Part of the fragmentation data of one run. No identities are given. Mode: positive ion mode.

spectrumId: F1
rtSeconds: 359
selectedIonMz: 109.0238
mz_array: [58.9513,76.9276,76.9971,77.9512,78.9215,79.0120,79.0459,84.9592,85.9694,90.9789,94.9548,107.0096,109.0234]
intensity_array: [1,43,3,3,4,32,1,11,9,7,7,4,100]

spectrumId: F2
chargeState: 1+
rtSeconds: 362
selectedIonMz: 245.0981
mz_array: [64.9770,83.0499,84.9572,127.0062,165.9337,175.9376,180.8991,182.9312,198.9238,212.9504,213.1057,226.9037,226.9347,245.0964]
intensity_array: [16,15,17,15,17,18,18,13,17,17,21,36,13,100]

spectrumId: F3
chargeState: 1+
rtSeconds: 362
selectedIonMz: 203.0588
mz_array: [81.0323,84.9592,104.9586,110.9605,110.9732,115.0043,116.9347,120.9493,122.9674,136.9829,138.9627,152.9788,166.9946,170.9858]
intensity_array: [7,19,11,7,9,9,6,7,26,11,19,100,27,10]

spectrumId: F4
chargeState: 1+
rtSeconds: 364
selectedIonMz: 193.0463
mz_array: [58.0649,84.9593,85.0114,100.9727,103.0157,117.9614,124.9229,128.9662,131.0068,134.9445,142.9454,146.9314,160.9974,161.0133]
intensity_array: [12,100,11,14,13,11,11,18,9,13,15,11,13,9]

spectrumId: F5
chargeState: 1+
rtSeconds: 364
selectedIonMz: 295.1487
mz_array: [56.0483,88.0213,96.0771,141.0022,156.8845,162.0396,202.9029,212.9469,224.9001,226.9573,230.9477,244.9687,249.9254,276.8856]
intensity_array: [8,8,7,6,6,100,4,8,7,4,6,11,5,4]

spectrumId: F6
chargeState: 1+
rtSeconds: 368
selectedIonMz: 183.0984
mz_array: [80.9927,84.9595,103.0133,118.9194,120.9804,130.9349,132.9021,133.0245,136.9303,146.9153,146.9610,150.9086,152.9616,183.0979]
intensity_array: [16,18,23,49,8,9,8,34,100,11,8,8,7,11]

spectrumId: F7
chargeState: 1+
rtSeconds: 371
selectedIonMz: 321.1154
mz_array: [95.0473,98.0318,111.0407,127.0358,156.0756,157.0456,209.0804,229.0661,257.0970,273.0937,275.0765,284.8714,289.1244,303.1402]
intensity_array: [10,21,22,50,9,9,7,12,44,31,7,11,91,100]

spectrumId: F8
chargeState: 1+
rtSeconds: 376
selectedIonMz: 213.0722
mz_array: [84.9594,98.9838,118.9434,123.0095,133.0028,134.9376,146.9220,150.9659,162.9366,163.0115,164.9786,174.8750,177.0294,180.9471]
intensity_array: [100,6,13,12,13,16,18,10,13,12,9,12,10,5]

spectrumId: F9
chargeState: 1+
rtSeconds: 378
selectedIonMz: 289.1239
mz_array: [58.0638,84.0450,86.9564,145.0096,198.9991,211.0017,220.8827,239.0080,244.8834,250.9027,257.0950,260.8434,270.9091,289.1248]
intensity_array: [8,5,6,5,7,6,8,10,8,12,16,6,6,100]

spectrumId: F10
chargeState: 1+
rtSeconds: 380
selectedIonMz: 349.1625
mz_array: [212.8544,215.0424,237.8197,243.1145,283.1025,284.8478,285.0118,299.8239,305.1562,317.1190,330.8553,331.1527,332.1533,349.1616]
intensity_array: [1,1,3,2,2,1,4,2,12,10,1,38,2,100]

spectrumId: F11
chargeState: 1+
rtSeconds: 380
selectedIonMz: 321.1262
mz_array: [56.9639,145.0134,189.0431,215.0582,220.8884,221.0919,233.0679,242.9156,251.0784,257.0972,259.0811,277.0941,303.1061,303.1397]
intensity_array: [17,9,50,18,15,9,100,26,11,12,29,79,21,50]

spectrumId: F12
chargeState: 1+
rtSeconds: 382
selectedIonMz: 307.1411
mz_array: [73.0814,111.0384,112.0459,125.0184,127.0342,175.0546,185.8974,189.0396,217.1046,220.8770,243.1154,260.9547,270.8237,289.1245]
intensity_array: [4,5,3,5,4,7,8,3,7,3,4,7,4,100]

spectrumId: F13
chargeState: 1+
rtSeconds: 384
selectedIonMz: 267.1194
mz_array: [84.9602,123.0434,136.9307,153.0505,170.9314,177.9332,197.0771,198.9304,209.0748,216.9395,220.8766,221.1127,249.1053,267.1188]
intensity_array: [32,19,38,17,43,19,23,17,69,100,35,38,28,100]

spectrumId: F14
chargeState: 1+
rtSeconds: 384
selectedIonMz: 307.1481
mz_array: [136.9258,185.0401,214.9385,218.9934,220.8787,227.8987,242.8737,242.9077,247.0802,259.0775,261.1295,262.8827,281.9483,289.1242]
intensity_array: [8,9,8,7,10,6,12,12,7,11,7,6,12,100]

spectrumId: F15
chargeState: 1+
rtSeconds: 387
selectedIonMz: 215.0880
mz_array: [84.9602,86.9540,101.0588,108.9627,128.9868,132.9340,136.9317,138.9554,140.9174,148.9693,149.0032,150.9500,178.9751,215.0876]
intensity_array: [65,16,14,19,17,27,100,23,57,21,17,20,34,67]

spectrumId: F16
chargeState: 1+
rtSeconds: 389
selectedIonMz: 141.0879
mz_array: [64.9520,76.9274,76.9954,78.9809,79.0109,82.9437,88.9688,90.9022,99.9359,107.0085,108.9754,109.0312,122.9109,141.0843]
intensity_array: [37,100,29,17,24,5,10,5,7,5,5,9,15,2]

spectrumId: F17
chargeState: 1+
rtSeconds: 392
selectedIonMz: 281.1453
mz_array: [84.9592,87.0461,115.9990,186.9658,198.9295,212.9441,216.9410,219.9617,228.9422,230.9568,244.8841,244.9059,262.9233,281.1435]
intensity_array: [17,22,17,20,21,44,67,14,13,100,21,18,11,64]

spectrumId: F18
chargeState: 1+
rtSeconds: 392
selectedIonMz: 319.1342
mz_array: [85.0298,127.0469,145.0155,189.0420,219.9167,222.9114,225.8853,233.0691,268.9152,268.9394,282.8616,287.1080,301.0921,319.1344]
intensity_array: [5,5,14,15,6,6,8,12,10,6,8,100,6,60]

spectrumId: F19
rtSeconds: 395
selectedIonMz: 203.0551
mz_array: [143.1109,152.9763,166.1028,166.9928,170.9185,170.9488,170.9889,174.9669,185.0042,185.0685,203.0576]
intensity_array: [5,9,3,7,5,6,38,4,100,2,58]

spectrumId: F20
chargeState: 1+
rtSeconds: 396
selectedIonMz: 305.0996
mz_array: [159.0284,194.8548,210.9273,229.0694,238.9760,250.9355,262.1279,268.8927,273.1277,277.0951,286.8657,286.9151,287.0143,287.1104]
intensity_array: [24,34,31,100,19,33,24,20,82,26,28,31,23,46]

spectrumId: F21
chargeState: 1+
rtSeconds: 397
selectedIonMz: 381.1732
mz_array: [80.9447,127.0369,155.0644,161.0820,170.0906,186.0832,199.0926,252.0977,261.1286,275.1082,291.1342,333.1485,361.1599,363.1614]
intensity_array: [18,45,20,18,18,20,70,27,23,19,24,100,18,39]

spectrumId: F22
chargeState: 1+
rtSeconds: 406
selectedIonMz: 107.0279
mz_array: [59.0073,59.0589,60.9847,70.9827,74.9302,75.0014,77.0161,89.0137,93.0135]
intensity_array: [48,5,11,8,39,100,15,3,8]

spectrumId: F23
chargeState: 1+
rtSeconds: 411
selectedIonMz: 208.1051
mz_array: [58.9581,107.0481,116.0546,128.9655,129.9570,147.8983,149.0550,157.9104,160.0923,160.1095,170.9118,172.9308,175.9741,189.9391]
intensity_array: [40,47,46,31,52,40,44,100,32,35,43,66,40,34]

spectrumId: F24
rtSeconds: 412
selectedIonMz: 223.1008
mz_array: [122.9300,169.9323,187.9240,188.9337,189.9081,190.8809,190.9442,190.9874,195.1198,204.8863,204.9539,204.9790,205.0639,205.1037]
intensity_array: [24,9,37,67,26,23,100,29,31,64,9,34,43,53]

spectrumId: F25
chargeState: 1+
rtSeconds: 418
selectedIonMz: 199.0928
mz_array: [96.9810,120.9528,134.9412,138.9692,138.9955,139.8178,150.9639,150.9938,152.8989,155.0388,166.9613,199.0918]
intensity_array: [4,26,21,20,3,2,7,6,22,7,40,100]

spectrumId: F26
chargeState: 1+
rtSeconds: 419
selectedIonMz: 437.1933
mz_array: [129.0371,201.1075,261.0707,265.1487,279.0227,331.0080,349.1858,375.1771,391.0763,391.1432,393.1863,419.1845,426.6950,437.1936]
intensity_array: [5,3,3,5,4,4,6,36,4,9,6,12,4,100]

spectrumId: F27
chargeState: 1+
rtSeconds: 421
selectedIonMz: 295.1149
mz_array: [84.9608,156.8882,182.9303,191.0649,207.0979,209.8871,212.9457,216.9425,217.8992,249.1115,258.8892,277.0996,277.9403,295.1140]
intensity_array: [8,4,5,5,21,5,4,10,7,11,4,6,4,100]

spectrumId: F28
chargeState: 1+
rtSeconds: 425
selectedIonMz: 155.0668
mz_array: [64.9977,76.9972,90.9028,90.9803,92.9925,93.0100,95.0077,106.9525,118.9204,122.9278,123.0026,124.9611,136.9294,138.9219]
intensity_array: [12,9,10,4,20,7,100,5,7,10,17,13,5,6]

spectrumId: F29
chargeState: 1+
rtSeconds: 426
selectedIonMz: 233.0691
mz_array: [70.9799,73.0078,81.0344,84.9593,96.9933,124.9359,129.0210,140.9777,154.9100,178.9737,184.9497,187.0638,216.8970,233.0674]
intensity_array: [87,13,24,7,10,16,100,8,16,15,14,90,8,50]

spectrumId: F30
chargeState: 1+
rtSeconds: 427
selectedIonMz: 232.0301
mz_array: [56.9631,81.0669,83.0177,95.9750,96.9825,128.0088,140.9109,158.0271,158.9514,181.9711,186.0203,188.0349,188.0502,232.0285]
intensity_array: [32,23,20,21,100,14,16,13,20,20,17,39,17,10]

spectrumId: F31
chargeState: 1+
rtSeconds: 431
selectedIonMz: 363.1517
mz_array: [99.0803,145.0162,183.9509,189.0424,228.9771,231.9593,233.0677,277.0930,284.9124,293.8349,312.9087,326.8848,331.1342,332.1326]
intensity_array: [6,11,8,10,5,6,27,57,6,10,6,5,100,12]

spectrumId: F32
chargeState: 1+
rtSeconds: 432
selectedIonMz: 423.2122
mz_array: [87.0404,122.0605,209.1108,238.0842,258.0651,258.9399,265.9157,347.1643,355.8153,368.8694,391.1811,405.1843,419.1342,423.2145]
intensity_array: [3,4,5,3,3,2,4,15,3,3,39,4,2,100]

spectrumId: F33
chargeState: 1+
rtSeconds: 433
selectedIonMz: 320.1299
mz_array: [74.0562,74.9315,84.0350,228.1915,230.1021,237.8560,274.8913,282.8778,283.9678,284.8679,288.0456,288.1063,289.1242,302.8885]
intensity_array: [7,9,9,11,7,8,14,7,7,14,7,7,100,10]

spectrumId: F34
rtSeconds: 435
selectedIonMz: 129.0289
mz_array: [74.9551,84.9578,85.0271,97.0052,97.0505,97.9277,100.9320,102.9260,109.0241,111.0764,113.0253,119.9369,121.9306,129.0301]
intensity_array: [3,6,1,20,1,3,5,1,2,2,3,3,2,100]

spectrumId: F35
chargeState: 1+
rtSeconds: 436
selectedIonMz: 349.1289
mz_array: [139.0334,145.0157,170.0932,189.0426,233.0674,245.0822,257.0626,277.0940,303.1428,313.9392,317.1158,317.1570,321.1204,331.1346]
intensity_array: [52,68,34,35,54,32,36,35,100,39,38,54,52,79]

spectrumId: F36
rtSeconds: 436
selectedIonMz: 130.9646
mz_array: [84.9589,86.9723,98.9346,102.9496,102.9976,114.9546,126.0196,130.9632]
intensity_array: [100,12,2,2,13,5,3,65]

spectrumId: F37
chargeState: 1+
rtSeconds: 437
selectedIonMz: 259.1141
mz_array: [101.0058,142.0815,147.9664,164.8674,164.9240,177.0897,191.8561,194.8577,194.9098,194.9415,195.0852,196.1296,213.8550,259.1124]
intensity_array: [11,11,9,9,13,8,9,10,30,10,9,8,12,100]

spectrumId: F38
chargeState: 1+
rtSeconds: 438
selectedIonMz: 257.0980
mz_array: [125.0480,129.0536,160.9310,165.8976,191.0155,192.9373,196.9573,198.8903,210.8464,213.0947,220.8785,224.9046,238.9505,257.0984]
intensity_array: [7,6,7,5,18,6,5,8,9,18,5,5,7,100]

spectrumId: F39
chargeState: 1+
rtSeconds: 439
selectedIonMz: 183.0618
mz_array: [56.9649,71.0513,84.9610,95.0861,103.0107,118.9209,123.0809,133.0250,136.9286,137.0525,138.9108,150.9986,161.0604,164.9239]
intensity_array: [29,29,16,24,19,22,26,100,62,15,15,25,26,15]

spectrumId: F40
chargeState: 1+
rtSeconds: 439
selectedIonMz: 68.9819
mz_array: [69.0301,69.0558,69.2408]
intensity_array: [100,6,33]

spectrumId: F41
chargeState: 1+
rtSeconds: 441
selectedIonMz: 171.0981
mz_array: [74.9304,84.9620,105.0099,112.0232,120.9527,121.0044,122.9693,124.9903,126.9443,133.0226,138.9640,152.9795,156.9727,171.0981]
intensity_array: [15,22,14,21,47,100,85,18,17,15,22,49,14,37]

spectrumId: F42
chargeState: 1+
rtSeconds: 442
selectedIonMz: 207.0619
mz_array: [57.0677,84.9602,100.9904,102.0508,117.0292,128.9577,128.9832,132.8834,144.9245,147.0066,162.9055,163.0719,174.9763,175.0269]
intensity_array: [43,100,42,32,45,31,28,39,33,35,29,52,81,47]

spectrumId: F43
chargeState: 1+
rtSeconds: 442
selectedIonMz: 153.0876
mz_array: [75.0031,79.9785,81.0026,88.9053,88.9523,88.9808,93.0117,102.9960,103.0162,104.9587,106.9541,120.9730,135.0168,146.9522]
intensity_array: [38,41,20,24,100,36,36,17,19,51,19,15,17,16]

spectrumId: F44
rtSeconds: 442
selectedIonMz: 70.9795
mz_array: [69.1280,70.9784]
intensity_array: [10,100]

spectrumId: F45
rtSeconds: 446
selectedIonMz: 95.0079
mz_array: [56.9905,57.0187,62.9479,62.9884,76.9269,79.0522,80.9902,85.9880,86.0067,92.9895,95.0083]
intensity_array: [13,1,1,1,4,2,6,7,1,20,100]

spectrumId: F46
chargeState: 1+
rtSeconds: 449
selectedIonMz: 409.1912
mz_array: [141.0523,189.0416,199.0926,233.0698,259.0836,265.1019,277.0914,317.1169,345.1529,361.1459,365.1393,377.1756,391.1891,409.1940]
intensity_array: [4,5,8,8,4,5,4,6,10,9,6,38,10,100]

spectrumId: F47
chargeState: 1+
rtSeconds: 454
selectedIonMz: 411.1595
mz_array: [137.0968,145.0161,189.0428,233.0699,259.0831,277.0989,278.0930,279.1049,291.1029,321.1225,365.1451,387.7003,393.1523,393.1891]
intensity_array: [28,75,84,53,40,35,25,27,40,53,36,50,100,34]

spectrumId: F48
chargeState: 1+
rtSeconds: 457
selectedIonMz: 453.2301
mz_array: [185.0352,189.0474,233.0715,240.1440,277.0966,279.0929,321.1187,375.1618,389.1757,389.8354,391.1880,421.2016,435.2125,453.2279]
intensity_array: [5,4,6,4,10,5,24,8,4,4,5,19,8,100]

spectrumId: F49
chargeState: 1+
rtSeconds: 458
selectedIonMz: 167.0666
mz_array: [68.9812,74.9288,84.9605,88.9524,102.9326,103.0095,104.9589,106.9746,109.0249,118.9413,120.9522,132.9475,134.9403,136.9858]
intensity_array: [15,15,100,97,18,27,17,48,19,24,75,26,22,49]

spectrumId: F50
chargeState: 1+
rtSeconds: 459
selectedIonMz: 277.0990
mz_array: [67.0550,84.9591,115.0075,171.0286,173.0476,208.9303,212.9225,222.9145,226.9038,226.9346,229.0813,231.0889,244.9378,259.1122]
intensity_array: [12,12,27,24,35,25,13,11,39,30,13,100,10,23]

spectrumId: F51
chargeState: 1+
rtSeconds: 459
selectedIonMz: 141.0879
mz_array: [58.9540,68.9813,76.9264,76.9938,78.9644,79.0120,80.9454,84.9590,94.9562,95.0096,96.9265,105.0010,109.0224,110.9411]
intensity_array: [11,12,100,12,27,75,13,21,11,17,12,31,52,22]

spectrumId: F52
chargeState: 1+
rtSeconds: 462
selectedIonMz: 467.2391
mz_array: [86.0944,87.0447,299.0826,323.8361,344.0366,353.1346,359.7863,362.1047,391.1926,411.2153,421.2068,435.2056,436.2289,467.2354]
intensity_array: [6,4,6,5,4,4,7,5,12,4,4,31,5,100]

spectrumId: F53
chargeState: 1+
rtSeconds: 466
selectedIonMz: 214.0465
mz_array: [56.9635,109.0641,118.9169,119.0079,134.9421,140.9153,147.9315,151.9193,158.9201,169.9377,178.0363,181.9145,186.9225,196.8923]
intensity_array: [32,32,49,39,31,26,88,100,71,25,61,20,91,40]

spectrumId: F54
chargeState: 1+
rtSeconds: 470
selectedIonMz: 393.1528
mz_array: [109.0967,137.0705,185.0420,186.0675,229.0660,273.0883,290.6999,298.9159,311.3169,330.1615,347.1646,356.8878,361.1815,375.1621]
intensity_array: [17,26,32,9,17,18,19,8,12,9,100,9,61,23]

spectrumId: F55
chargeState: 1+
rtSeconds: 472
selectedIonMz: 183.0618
mz_array: [60.9842,71.0491,84.9575,87.0162,88.9974,103.0141,118.9190,118.9668,132.9017,133.0242,135.0014,136.9310,139.9281,150.9902]
intensity_array: [16,16,91,18,16,46,19,34,16,50,18,100,22,28]

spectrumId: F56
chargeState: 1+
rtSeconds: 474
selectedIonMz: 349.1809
mz_array: [203.0582,207.0663,231.0829,243.8860,254.1222,266.9170,268.9239,273.0918,285.8706,291.9090,317.1557,330.8930,333.1923,349.1806]
intensity_array: [6,5,6,6,8,8,6,9,11,9,81,7,5,100]

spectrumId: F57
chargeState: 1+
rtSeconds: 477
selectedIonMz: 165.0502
mz_array: [56.9427,60.9850,68.9817,86.9522,88.9683,100.9322,101.0047,102.9407,102.9677,103.0124,104.9923,117.0290,132.9028,132.9552]
intensity_array: [80,16,19,45,100,84,17,14,23,39,26,39,14,15]

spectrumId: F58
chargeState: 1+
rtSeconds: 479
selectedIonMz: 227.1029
mz_array: [82.9825,84.9597,89.0568,95.0466,100.9852,137.9781,147.0181,153.0212,174.0807,183.0769,189.0434,194.9309,205.0922,227.1043]
intensity_array: [8,21,5,9,5,11,8,9,12,57,17,13,85,100]

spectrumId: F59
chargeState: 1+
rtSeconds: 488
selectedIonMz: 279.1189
mz_array: [84.9567,134.1073,161.0192,163.0053,170.9269,171.9383,197.8556,202.8843,214.9468,232.9490,237.9302,243.9272,247.0970,279.1178]
intensity_array: [100,52,41,37,39,89,51,76,85,33,57,41,53,94]

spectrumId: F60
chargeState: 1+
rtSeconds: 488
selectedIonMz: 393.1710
mz_array: [111.0429,141.0526,183.0568,199.0892,229.0650,271.1105,287.1127,287.1466,301.1560,317.1151,331.1382,342.1725,361.1818,393.1681]
intensity_array: [40,23,33,32,28,23,22,22,21,25,23,20,49,100]

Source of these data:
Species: Mus musculus
Instrument: 6545 Q-TOF LC/MS
Preparation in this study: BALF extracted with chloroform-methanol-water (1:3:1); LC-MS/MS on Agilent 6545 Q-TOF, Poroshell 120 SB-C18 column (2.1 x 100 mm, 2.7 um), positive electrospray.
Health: ARDS (acute respiratory distress syndrome)
Treatment: IL-4 engineered extracellular vesicles
Extract: chloroform-methanol-water (1:3:1)
Latitude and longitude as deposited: 40.00 N, 83.02 W
Material: bronchoalveolar lavage fluid
Study: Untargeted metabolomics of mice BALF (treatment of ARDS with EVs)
